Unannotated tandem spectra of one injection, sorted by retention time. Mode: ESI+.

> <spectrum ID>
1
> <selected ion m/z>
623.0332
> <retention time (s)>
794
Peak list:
623.032;95
558.017;34
541.009;12
540.005;100
477.990;42
475.994;25
457.982;8
455.986;20
415.973;16
413.979;15
393.969;24
351.963;10
331.953;13
289.942;9

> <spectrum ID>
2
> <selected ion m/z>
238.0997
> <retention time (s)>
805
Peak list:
220.090;11
216.978;100
207.058;8
198.964;19
190.963;23
179.064;16
172.948;7
165.031;7
164.976;8
162.943;19
142.077;8
127.011;10
126.019;10
125.013;19

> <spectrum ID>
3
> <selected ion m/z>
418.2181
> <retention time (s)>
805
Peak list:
349.110;6
321.141;100
321.073;6
221.053;37
203.043;13
164.998;3
146.981;40

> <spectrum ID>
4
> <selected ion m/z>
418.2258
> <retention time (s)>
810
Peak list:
349.108;5
321.141;100
221.055;44
203.045;15
146.979;42

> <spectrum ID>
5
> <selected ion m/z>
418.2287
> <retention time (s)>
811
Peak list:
349.113;4
321.141;100
241.178;3
231.170;4
221.052;38
203.041;17
164.994;5
146.982;49

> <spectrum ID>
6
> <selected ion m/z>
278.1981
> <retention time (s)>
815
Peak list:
248.169;7
247.172;33
231.165;6
219.940;5
219.059;5
218.109;8
178.076;6
177.084;25
161.093;7
150.024;11
149.021;100
147.081;7
121.027;10
105.070;5

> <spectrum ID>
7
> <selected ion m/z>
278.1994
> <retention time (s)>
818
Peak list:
248.167;13
247.171;32
247.141;8
216.967;6
177.094;25
176.081;11
161.090;10
155.078;6
153.093;8
150.030;12
150.011;6
149.094;7
149.023;100
121.026;6

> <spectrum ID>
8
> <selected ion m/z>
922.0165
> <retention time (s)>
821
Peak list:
922.013;100
789.996;2
715.446;1
677.993;2
645.016;2
644.012;11
643.952;4
541.810;1
421.232;4
302.072;1
301.141;2
277.926;1

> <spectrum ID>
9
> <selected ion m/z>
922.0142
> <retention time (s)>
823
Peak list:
922.015;100
790.013;3
645.015;3
644.974;1
644.009;10
604.479;1
527.237;1
506.014;1
473.163;1
422.240;1
421.235;4
324.941;1
301.139;5
167.023;1

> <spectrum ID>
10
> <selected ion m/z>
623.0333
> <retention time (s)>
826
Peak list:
623.032;97
558.017;38
541.010;15
540.007;100
477.989;42
475.994;25
457.986;7
455.988;23
415.972;15
413.976;17
393.969;24
351.959;9
331.951;14
289.943;9

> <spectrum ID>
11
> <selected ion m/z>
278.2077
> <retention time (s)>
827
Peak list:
248.175;13
247.165;14
231.175;9
203.937;6
190.957;8
177.089;19
176.081;12
161.098;10
150.026;10
150.003;6
149.021;100
121.026;13
116.983;6
109.069;5

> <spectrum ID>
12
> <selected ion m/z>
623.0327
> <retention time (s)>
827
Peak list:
623.032;92
558.019;37
541.009;13
540.007;100
477.989;41
475.994;26
457.985;7
455.986;22
415.972;15
413.976;17
393.969;26
351.959;11
331.953;11
289.944;10

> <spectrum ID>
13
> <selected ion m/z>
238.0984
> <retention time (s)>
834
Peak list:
217.992;8
216.978;100
198.968;20
198.946;8
190.958;19
188.928;7
180.951;10
172.952;10
171.082;10
162.931;7
151.031;7
138.946;7
127.008;7
125.012;12

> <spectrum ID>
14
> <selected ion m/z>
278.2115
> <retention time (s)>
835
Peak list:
247.167;26
233.133;5
231.177;5
220.172;5
218.120;4
212.933;4
177.091;24
176.082;8
172.131;5
167.029;7
149.022;100
148.994;5
124.086;4
121.102;6

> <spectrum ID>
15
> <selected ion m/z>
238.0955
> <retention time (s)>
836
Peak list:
234.994;7
220.095;8
216.980;100
198.966;24
190.965;20
180.953;10
179.064;9
177.043;6
174.977;6
165.047;7
162.950;7
142.078;6
125.012;23
118.900;8

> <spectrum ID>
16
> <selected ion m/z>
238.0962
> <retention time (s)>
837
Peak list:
216.978;100
216.912;9
207.045;9
204.941;10
198.968;20
190.960;21
180.957;16
179.052;13
163.035;8
162.898;9
149.006;8
142.081;15
125.017;31
124.996;6

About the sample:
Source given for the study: animalia
MS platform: maXis
Preparation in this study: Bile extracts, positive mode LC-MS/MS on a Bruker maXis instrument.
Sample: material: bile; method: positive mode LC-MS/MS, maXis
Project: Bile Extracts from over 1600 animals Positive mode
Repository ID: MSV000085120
